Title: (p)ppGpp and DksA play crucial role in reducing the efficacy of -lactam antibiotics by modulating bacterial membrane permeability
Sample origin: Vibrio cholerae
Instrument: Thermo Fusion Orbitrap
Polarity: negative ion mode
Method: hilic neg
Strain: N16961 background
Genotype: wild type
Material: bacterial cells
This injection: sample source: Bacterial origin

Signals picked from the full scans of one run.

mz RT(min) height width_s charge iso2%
196.9447 6.46 1.3e4 23 - -
242.9855 6.46 8.3e3 53 - -
678.6571 6.46 8.3e3 16 - -
294.1794 6.46 6.8e3 48 - -
122.0327 6.46 6.5e3 53 - -
282.2522 6.46 6.3e3 48 - -
642.6994 6.46 5.8e3 11 - -
318.1309 6.49 3.7e4 9 - -
442.7681 6.49 3.6e4 18 - -
308.8325 6.49 2.4e4 20 - -
426.7940 6.49 2.1e4 25 - -
444.7654 6.49 1.8e4 18 - -
578.7010 6.49 1.8e4 14 - -
562.7271 6.49 1.5e4 14 - -
406.7913 6.49 1.4e4 20 - -
480.7240 6.49 1.3e4 16 - -
714.6339 6.49 1.3e4 11 - -
698.6597 6.49 1.1e4 12 - -
506.7662 6.49 9.9e3 16 - -
288.8246 6.49 8.8e3 25 - -
662.6832 6.49 8.6e3 12 - -
616.6569 6.49 8.1e3 14 - -
417.3225 6.49 7.4e3 69 - -
269.2488 6.49 7.1e3 55 - -
410.8200 6.49 6.9e3 23 - -
474.9219 6.49 6.9e3 30 - -
654.6312 6.49 6.9e3 9 - -
652.6337 6.49 5.7e3 11 - -
638.6570 6.49 5.6e3 9 - -
618.6546 6.49 5.1e3 9 - -
306.8352 6.52 5.2e4 28 - -
268.8794 6.52 1.3e4 23 - -
542.7241 6.52 1.2e4 14 - -
580.6985 6.52 1.1e4 14 - -
428.7915 6.52 1.1e4 16 - -
390.8175 6.52 1.1e4 16 - -
518.6980 6.52 1.0e4 21 - -
292.8586 6.52 9.6e3 27 - -
540.7453 6.52 7.9e3 37 - -
556.6541 6.52 7.5e3 12 - -
466.7476 6.52 7.3e3 16 - -
716.6311 6.52 6.9e3 9 - -
636.6598 6.52 6.0e3 18 - -
312.1723 6.52 5.9e3 46 - -
554.6566 6.52 5.9e3 18 - -
215.0099 6.52 5.8e3 12 - -
417.9119 6.52 5.5e3 9 - -
265.1481 6.52 5.2e3 44 - -
292.8197 6.52 5.1e3 28 - -
252.9054 6.52 5.1e3 21 - -
252.1300 6.55 3.5e4 9 - -
274.1774 6.55 3.2e4 9 - -
172.8990 6.55 2.7e4 27 - -
136.8916 6.55 2.5e4 37 - -
404.8122 6.55 2.4e4 35 - -
154.9282 6.55 2.2e4 30 - -
214.1561 6.55 9.8e3 7 - -
328.8173 6.55 9.5e3 32 - -
316.8640 6.55 9.1e3 25 - -
366.8564 6.55 8.6e3 27 - -
276.9499 6.55 8.4e3 37 - -
165.0407 6.55 8.3e3 69 - -
482.7214 6.55 8.2e3 12 - -
456.6978 6.55 7.4e3 28 - -
564.7247 6.55 7.0e3 18 - -
78.9187 6.55 5.5e3 30 - -
116.9723 6.58 3.9e4 11 - -
116.9284 6.58 3.2e4 35 - -
290.8613 6.58 2.3e4 34 - -
380.7678 6.58 2.1e4 25 - -
382.7652 6.58 1.5e4 30 - -
406.8097 6.58 1.5e4 34 - -
364.7938 6.58 1.4e4 25 - -
130.9571 6.58 1.4e4 14 - -
376.9449 6.58 1.3e4 32 - -
344.7912 6.58 1.3e4 39 - -
375.2485 6.58 1.2e4 110 - -
366.7911 6.58 1.1e4 28 - -
464.7499 6.58 1.1e4 18 - -
516.7009 6.58 1.0e4 18 - -
284.7880 6.58 1.0e4 27 - -
266.8169 6.58 9.2e3 28 - -
420.7212 6.58 8.2e3 30 - -
156.9252 6.58 8.0e3 35 - -
244.8349 6.58 7.8e3 30 - -
500.7272 6.58 6.5e3 34 - -
404.7470 6.58 6.3e3 30 - -
268.8140 6.58 6.0e3 30 - -
282.7908 6.61 1.1e4 23 - -
194.9059 6.61 7.4e3 28 - -
270.8767 6.61 6.5e3 28 - -
402.7497 6.61 6.2e3 30 - -
372.8644 6.61 5.9e3 28 - -
137.8919 6.61 5.1e3 28 - -
127.0763 6.61 5.0e3 39 - -
258.0386 6.64 2.7e4 14 - -
248.9734 6.64 7.6e3 53 - -
163.0399 6.64 6.7e3 34 - -
440.7239 6.64 6.2e3 21 - -
318.7675 6.64 6.1e3 12 - -
141.9236 6.64 5.7e3 41 - -
161.0454 6.67 4.3e4 11 - -
737.0723 6.67 1.7e4 7 - -
94.9249 6.67 1.6e4 30 - -
425.1305 6.67 1.3e4 7 - -
158.0821 6.67 6.5e3 37 - -
346.9283 6.67 5.8e3 27 - -
341.1091 6.70 5.7e4 9 1 -
549.1677 6.70 4.5e4 7 1 -
661.1606 6.70 3.8e4 9 1 -
699.1161 6.70 1.9e4 7 - -
675.0715 6.70 1.9e4 7 - -
637.1159 6.70 1.8e4 7 - -
383.1198 6.70 1.5e4 7 - -
443.1410 6.70 1.4e4 9 - -
613.0715 6.70 1.3e4 7 - -
759.1378 6.70 9.8e3 7 - -
390.8358 6.70 9.8e3 30 - -
713.0276 6.70 8.5e3 7 - -
735.0928 6.70 8.2e3 7 - -
373.2095 6.70 8.1e3 7 - -
127.0148 6.70 7.1e3 41 - -
179.0561 6.70 6.9e3 12 - -
143.0349 6.70 6.0e3 23 - -
136.0515 6.70 5.3e3 27 - -
116.9723 6.73 5.7e4 9 - -
628.1544 6.73 3.8e4 7 - -
143.9154 6.73 1.2e4 35 - -
160.9113 6.73 7.1e3 39 - -
177.0920 6.73 6.0e3 35 - -
171.8742 6.73 5.9e3 37 - -
578.7196 6.73 5.8e3 23 - -
213.1496 6.73 5.5e3 46 - -
151.0610 6.73 5.3e3 41 - -
264.8428 6.73 5.2e3 20 - -
98.9667 6.76 5.9e4 20 - -
125.0355 6.76 7.1e3 41 - -
143.9912 6.76 6.8e3 23 - -
454.7005 6.76 6.5e3 30 - -
213.1861 6.76 5.4e3 48 - -
191.1077 6.76 5.3e3 66 - -
111.0198 6.79 5.6e4 39 - -
388.8384 6.79 2.0e4 32 - -
486.8155 6.79 1.1e4 27 - -
178.8404 6.79 1.1e4 39 - -
510.8600 6.79 7.9e3 32 - -
480.7425 6.79 7.7e3 28 - -
217.1195 6.79 7.4e3 9 - -
112.8959 6.79 6.6e3 32 - -
464.7683 6.79 6.5e3 25 - -
119.9468 6.79 6.0e3 30 - -
183.1026 6.79 5.5e3 37 - -
602.7644 6.79 5.4e3 25 - -
542.7429 6.79 5.2e3 35 - -
92.9278 6.82 2.5e4 32 - -
99.0062 6.82 1.7e4 28 - -
159.9652 6.82 1.2e4 43 - -
478.7450 6.82 1.0e4 25 - -
524.7716 6.82 7.8e3 30 - -
462.7711 6.82 7.5e3 27 - -
159.1025 6.82 7.2e3 53 - -
584.7927 6.82 7.0e3 27 - -
248.8115 6.82 7.0e3 25 - -
262.8456 6.82 6.1e3 25 - -
526.7688 6.82 5.4e3 14 - -
158.1266 6.82 5.4e3 46 - -
110.8988 6.85 4.5e4 34 - -
273.0319 6.85 2.9e4 7 - -
106.0409 6.85 2.2e4 37 - -
135.9208 6.85 1.4e4 30 - -
231.1351 6.85 1.3e4 7 - -
118.9181 6.85 1.0e4 41 - -
488.8130 6.85 7.9e3 25 - -
158.9116 6.85 7.1e3 37 - -
230.8402 6.85 6.7e3 14 - -
110.0246 6.85 6.6e3 43 - -
234.1582 6.85 6.0e3 57 - -
368.8539 6.85 5.9e3 27 - -
256.8822 6.85 5.9e3 25 - -
102.9566 6.85 5.7e3 25 - -
560.7480 6.85 5.4e3 23 - -
218.0064 6.85 5.0e3 32 - -
254.8848 6.88 1.4e4 25 - -
220.9711 6.88 1.3e4 35 - -
118.0409 6.88 7.0e3 43 - -
112.9991 6.88 6.6e3 55 - -
155.0462 6.88 6.3e3 14 - -
123.0086 6.88 5.7e3 48 - -
92.0252 6.88 5.7e3 44 - -
701.1917 6.91 5.5e4 7 - -
166.9836 6.91 4.5e4 39 - -
227.0440 6.91 4.3e4 9 - -
763.1921 6.91 3.0e4 7 - -
823.2136 6.91 3.0e4 7 - -
118.9694 6.91 1.9e4 30 - -
711.2205 6.91 1.6e4 7 - -
325.0212 6.91 1.5e4 7 - -
703.1878 6.91 1.5e4 5 - -
174.9924 6.91 1.3e4 39 - -
211.0700 6.91 8.9e3 7 - -
93.0092 6.91 6.4e3 41 - -
270.9161 6.91 6.3e3 25 - -
178.8429 6.94 1.6e4 41 - -
91.0300 6.94 1.3e4 227 - -
180.8400 6.94 1.2e4 12 - -
236.9186 6.94 1.1e4 23 - -
391.0212 6.94 1.0e4 50 - -
162.9398 6.94 5.9e3 27 - -
330.8147 6.94 5.8e3 32 - -
155.0713 6.94 5.7e3 55 - -
173.0819 6.94 5.7e3 44 - -
390.2945 6.94 5.3e3 43 - -
344.8487 6.94 5.3e3 12 - -
222.9681 6.94 5.3e3 46 - -
278.9293 6.97 1.9e4 23 - -
502.7894 6.97 1.3e4 32 - -
172.9579 6.97 1.0e4 16 - -
346.7886 6.97 9.4e3 34 - -
334.8957 6.97 8.2e3 20 - -
140.9860 6.97 7.3e3 43 - -
504.7871 6.97 7.2e3 35 - -
354.8595 6.97 5.8e3 30 - -
110.0358 6.97 5.4e3 53 - -
113.0606 6.97 5.1e3 39 - -
270.8588 7.00 3.4e4 25 - -
236.8613 7.00 2.0e4 7 - -
176.8433 7.00 1.9e4 39 - -
167.8775 7.00 1.8e4 60 - -
370.8334 7.00 1.8e4 11 - -
334.8385 7.00 1.6e4 9 - -
169.8771 7.00 1.6e4 44 - -
109.0406 7.00 1.6e4 46 - -
326.8252 7.00 1.5e4 9 - -
272.8562 7.00 1.5e4 19 - -
134.9256 7.00 1.5e4 9 - -
424.8024 7.00 1.1e4 7 - -
150.0018 7.00 1.1e4 51 - -
600.7668 7.00 9.6e3 28 - -
370.8151 7.00 8.4e3 11 - -
432.8729 7.00 7.6e3 7 - -
228.8481 7.00 7.4e3 27 - -
94.9804 7.00 7.4e3 28 - -
328.8227 7.00 6.2e3 14 - -
144.0664 7.00 5.0e3 30 - -
252.8926 7.03 4.5e4 11 - -
350.8697 7.03 3.1e4 11 - -
394.8595 7.03 3.0e4 9 - -
160.9492 7.03 2.1e4 5 - -
296.8825 7.03 2.0e4 11 - -
432.8155 7.03 2.0e4 11 - -
116.9594 7.03 1.7e4 5 - -
492.8370 7.03 1.7e4 12 - -
224.1657 7.03 1.5e4 34 - -
468.8104 7.03 1.2e4 11 - -
530.7925 7.03 1.0e4 7 - -
352.8678 7.03 9.9e3 11 - -
254.8907 7.03 9.6e3 7 - -
628.7696 7.03 7.5e3 7 - -
396.8576 7.03 6.0e3 11 - -
280.8876 7.05 3.7e4 11 - -
286.8900 7.05 2.8e4 12 - -
448.8469 7.05 1.9e4 11 - -
288.8875 7.05 1.2e4 12 - -
380.8627 7.05 1.1e4 9 - -
144.9544 7.05 9.0e3 12 - -
648.7517 7.05 6.1e3 9 - -
414.8411 7.05 5.7e3 35 - -
272.8745 7.05 5.0e3 7 - -
157.0091 7.08 3.1e4 11 - -
157.0115 7.08 1.6e4 14 - -
157.1072 7.08 1.2e4 7 - -
658.7801 7.08 1.2e4 7 - -
760.7448 7.08 1.1e4 7 - -
282.9032 7.08 1.0e4 7 - -
282.8858 7.08 1.0e4 7 - -
468.8284 7.08 8.8e3 9 - -
264.9610 7.08 7.7e3 12 - -
370.8515 7.08 7.2e3 9 - -
726.7472 7.08 7.0e3 7 - -
744.8537 7.11 6.0e4 7 - -
324.9138 7.11 5.9e4 7 - -
492.8555 7.11 5.2e4 9 - -
786.7869 7.11 5.1e4 7 - -
356.9413 7.11 4.8e4 7 - -
536.8814 7.11 4.5e4 7 - -
378.8646 7.11 4.3e4 11 - -
770.7728 7.11 4.2e4 7 - -
139.9755 7.11 4.1e4 9 - -
422.8909 7.11 4.0e4 7 - -
426.8777 7.11 4.0e4 7 - -
454.9179 7.11 4.0e4 7 - -
396.8940 7.11 3.7e4 9 - -
476.8416 7.11 3.6e4 9 - -
606.8638 7.11 3.6e4 7 - -
330.8981 7.11 3.6e4 7 - -
494.8708 7.11 3.3e4 9 - -
674.7939 7.11 3.3e4 9 - -
384.8671 7.11 3.2e4 11 - -
298.9171 7.11 3.2e4 9 - -
576.8168 7.11 3.1e4 9 - -
157.5147 7.11 2.7e4 7 - -
650.8539 7.11 2.7e4 7 - -
354.9247 7.11 2.7e4 9 - -
156.4686 7.11 2.7e4 9 - -
226.9367 7.11 2.4e4 7 - -
552.8763 7.11 2.4e4 7 - -
482.8441 7.11 2.4e4 9 - -
590.8497 7.11 2.3e4 9 - -
118.9306 7.11 2.3e4 14 - -
690.8079 7.11 2.2e4 7 - -
786.7679 7.11 2.2e4 7 - -
688.7908 7.11 2.2e4 7 - -
386.8648 7.11 2.2e4 9 - -
428.8752 7.11 2.1e4 7 - -
526.8341 7.11 2.0e4 12 - -
520.8677 7.11 2.0e4 7 - -
564.7899 7.11 1.9e4 11 - -
662.7670 7.11 1.8e4 11 - -
230.9235 7.11 1.8e4 11 - -
664.7650 7.11 1.7e4 9 - -
590.8140 7.11 1.7e4 9 - -
484.8417 7.11 1.6e4 11 - -
380.8802 7.11 1.6e4 7 - -
454.8995 7.11 1.6e4 7 - -
143.9704 7.11 1.6e4 9 - -
788.7661 7.11 1.6e4 7 - -
644.8011 7.11 1.6e4 11 - -
560.8029 7.11 1.3e4 5 - -
546.8238 7.11 1.3e4 11 - -
478.8398 7.11 1.3e4 9 - -
212.9574 7.11 1.3e4 9 - -
326.9121 7.11 1.2e4 7 - -
314.9308 7.11 1.1e4 7 - -
438.8861 7.11 1.1e4 7 - -
314.8851 7.11 1.1e4 9 - -
258.9643 7.11 9.9e3 7 - -
762.7422 7.11 9.8e3 7 - -
97.9771 7.11 9.3e3 9 - -
630.7853 7.11 9.2e3 5 - -
396.8765 7.11 8.5e3 7 - -
674.7753 7.11 8.1e3 7 - -
592.8116 7.11 7.9e3 9 - -
120.9276 7.11 6.6e3 28 - -
626.8094 7.11 5.8e3 9 - -
353.2103 7.11 5.4e3 7 - -
157.0148 7.14 6.0e4 5 - -
114.9802 7.14 4.3e4 14 - -
156.9678 7.14 2.6e4 7 - -
524.8548 7.14 2.4e4 7 - -
157.0131 7.14 1.6e4 9 - -
690.7889 7.14 1.4e4 9 - -
232.9207 7.14 8.1e3 9 - -
630.9024 7.17 4.2e4 5 - -
728.8795 7.17 1.4e4 5 - -
576.9521 7.23 3.6e4 5 - -
102.9567 7.23 2.5e4 26 - -
171.0274 7.23 2.0e4 19 - -
178.9726 7.26 5.1e4 30 - -
260.9760 7.26 3.6e4 21 - -
364.9610 7.26 3.6e4 19 - -
84.9905 7.26 2.3e4 25 - -
314.9689 7.26 2.1e4 19 - -
126.9834 7.26 2.0e4 17 - -
484.9774 7.26 1.5e4 9 - -
282.9579 7.29 4.8e4 19 - -
714.9550 7.29 3.9e4 17 - -
553.9901 7.29 2.8e4 16 2 -
579.9666 7.29 2.5e4 14 - -
266.9631 7.29 2.4e4 17 - -
884.9568 7.29 2.3e4 16 - -
512.9724 7.29 1.6e4 12 - -
647.9724 7.29 1.6e4 17 - -
238.9682 7.29 1.5e4 7 - -
194.9887 7.32 5.9e4 17 - -
577.0096 7.32 5.3e4 16 - -
303.6108 7.32 5.1e4 14 - -
306.4441 7.32 4.9e4 10 - -
680.9578 7.32 4.8e4 19 - -
710.4810 7.32 4.8e4 12 - -
831.0357 7.32 4.0e4 11 - -
385.0081 7.32 3.9e4 12 - -
446.9822 7.32 3.8e4 17 - -
389.0603 7.32 3.7e4 10 - -
661.9698 7.32 3.7e4 16 - -
222.1366 7.32 3.5e4 14 - -
792.4840 7.32 3.3e4 12 - -
825.9765 7.32 3.1e4 12 - -
676.9641 7.32 3.1e4 16 - -
796.9578 7.32 3.1e4 16 - -
878.9604 7.32 3.1e4 12 - -
632.9523 7.32 3.0e4 17 - -
996.9897 7.32 2.9e4 11 - -
803.9629 7.32 2.9e4 16 - -
223.9086 7.32 2.8e4 16 - -
528.9851 7.32 2.8e4 16 - -
830.9490 7.32 2.8e4 16 - -
721.9599 7.32 2.7e4 16 - -
141.0866 7.32 2.5e4 16 - -
966.9605 7.32 2.5e4 12 1 -
763.9651 7.32 2.1e4 14 - -
